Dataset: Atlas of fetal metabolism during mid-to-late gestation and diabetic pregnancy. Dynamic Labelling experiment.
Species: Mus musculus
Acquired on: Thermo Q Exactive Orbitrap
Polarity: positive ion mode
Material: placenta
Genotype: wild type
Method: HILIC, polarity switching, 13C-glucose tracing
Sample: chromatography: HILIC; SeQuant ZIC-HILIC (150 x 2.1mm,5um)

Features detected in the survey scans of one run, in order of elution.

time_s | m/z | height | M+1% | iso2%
14 | 237.184 | 2.0e3 | - | -
18 | 202.107 | 1.7e3 | - | -
21 | 214.028 | 2.4e3 | - | -
25 | 212.127 | 2.8e3 | - | -
25 | 283.282 | 2.4e3 | - | -
28 | 95.086 | 8.3e4 | - | -
28 | 90.092 | 4.2e4 | - | -
28 | 467.986 | 6.9e3 | - | -
28 | 614.808 | 2.6e3 | - | -
28 | 194.080 | 2.2e3 | - | -
31 | 252.025 | 1.9e4 | - | -
31 | 296.051 | 1.7e4 | - | -
31 | 362.022 | 1.6e4 | - | -
31 | 356.855 | 9.0e3 | - | -
31 | 318.899 | 8.1e3 | - | -
31 | 573.950 | 4.3e3 | - | -
31 | 658.772 | 4.0e3 | - | -
31 | 508.845 | 3.4e3 | - | -
31 | 551.968 | 3.3e3 | - | -
31 | 321.040 | 2.6e3 | - | -
31 | 244.118 | 2.4e3 | - | -
35 | 380.873 | 2.8e4 | - | -
35 | 446.845 | 2.0e4 | - | -
35 | 357.988 | 1.2e4 | - | -
35 | 317.996 | 1.2e4 | - | -
35 | 552.809 | 1.1e4 | - | -
35 | 486.838 | 1.0e4 | - | -
35 | 424.863 | 7.5e3 | - | -
35 | 423.960 | 7.1e3 | - | -
35 | 396.847 | 5.6e3 | - | -
35 | 592.800 | 5.1e3 | - | -
35 | 592.827 | 4.4e3 | - | -
35 | 530.827 | 4.3e3 | - | -
35 | 529.923 | 3.6e3 | - | -
35 | 361.032 | 2.9e3 | - | -
35 | 115.964 | 2.8e3 | - | -
35 | 636.791 | 2.8e3 | - | -
35 | 252.997 | 2.2e3 | - | -
35 | 85.065 | 1.8e3 | - | -
38 | 340.881 | 5.0e4 | 5 | -
38 | 314.902 | 3.2e3 | - | -
38 | 97.040 | 2.7e3 | - | -
38 | 698.790 | 2.3e3 | - | -
38 | 568.782 | 2.0e3 | - | -
41 | 171.101 | 3.1e3 | - | -
41 | 380.172 | 2.6e3 | - | -
41 | 201.123 | 2.4e3 | - | -
41 | 182.117 | 2.3e3 | - | -
41 | 188.027 | 2.3e3 | - | -
45 | 163.039 | 2.9e3 | - | -
45 | 282.221 | 2.4e3 | - | -
45 | 213.036 | 2.3e3 | - | -
45 | 253.216 | 2.1e3 | - | -
45 | 264.158 | 2.1e3 | - | -
48 | 112.109 | 3.8e4 | - | -
48 | 212.081 | 5.9e3 | - | -
48 | 160.967 | 2.3e3 | - | -
48 | 167.143 | 1.9e3 | - | -
51 | 95.086 | 8.3e4 | - | -
51 | 206.066 | 2.8e3 | - | -
51 | 459.973 | 2.8e3 | - | -
51 | 149.020 | 1.9e3 | - | -
55 | 87.044 | 2.7e3 | - | -
55 | 168.113 | 2.0e3 | - | -
55 | 482.821 | 2.0e3 | - | -
58 | 214.983 | 2.1e3 | - | -
61 | 354.009 | 3.8e3 | - | -
65 | 94.065 | 4.5e3 | - | -
65 | 419.980 | 4.0e3 | - | -
65 | 214.179 | 2.6e3 | - | -
65 | 149.096 | 2.2e3 | - | -
65 | 177.127 | 1.9e3 | - | -
68 | 316.014 | 2.6e3 | - | -
68 | 194.137 | 2.5e3 | - | -
68 | 526.429 | 2.2e3 | - | -
71 | 112.124 | 5.3e3 | - | -
71 | 456.798 | 5.3e3 | - | -
71 | 392.823 | 4.3e3 | - | -
71 | 136.087 | 2.8e3 | - | -
71 | 198.185 | 2.5e3 | - | -
71 | 241.216 | 2.0e3 | - | -
75 | 292.035 | 1.5e4 | - | -
75 | 314.016 | 6.9e3 | - | -
75 | 178.899 | 6.5e3 | - | -
75 | 349.993 | 4.6e3 | - | -
75 | 445.118 | 3.3e3 | - | -
75 | 126.055 | 2.5e3 | - | -
75 | 188.909 | 2.0e3 | - | -
75 | 477.939 | 1.9e3 | - | -
78 | 95.086 | 8.3e4 | - | -
78 | 80.948 | 1.8e4 | - | -
78 | 82.945 | 8.0e3 | - | -
78 | 390.826 | 5.9e3 | - | -
78 | 148.034 | 4.4e3 | - | -
78 | 244.870 | 3.4e3 | - | -
78 | 238.854 | 3.0e3 | - | -
78 | 88.022 | 2.6e3 | - | -
78 | 342.821 | 2.5e3 | - | -
78 | 300.201 | 2.4e3 | - | -
78 | 200.200 | 2.0e3 | - | -
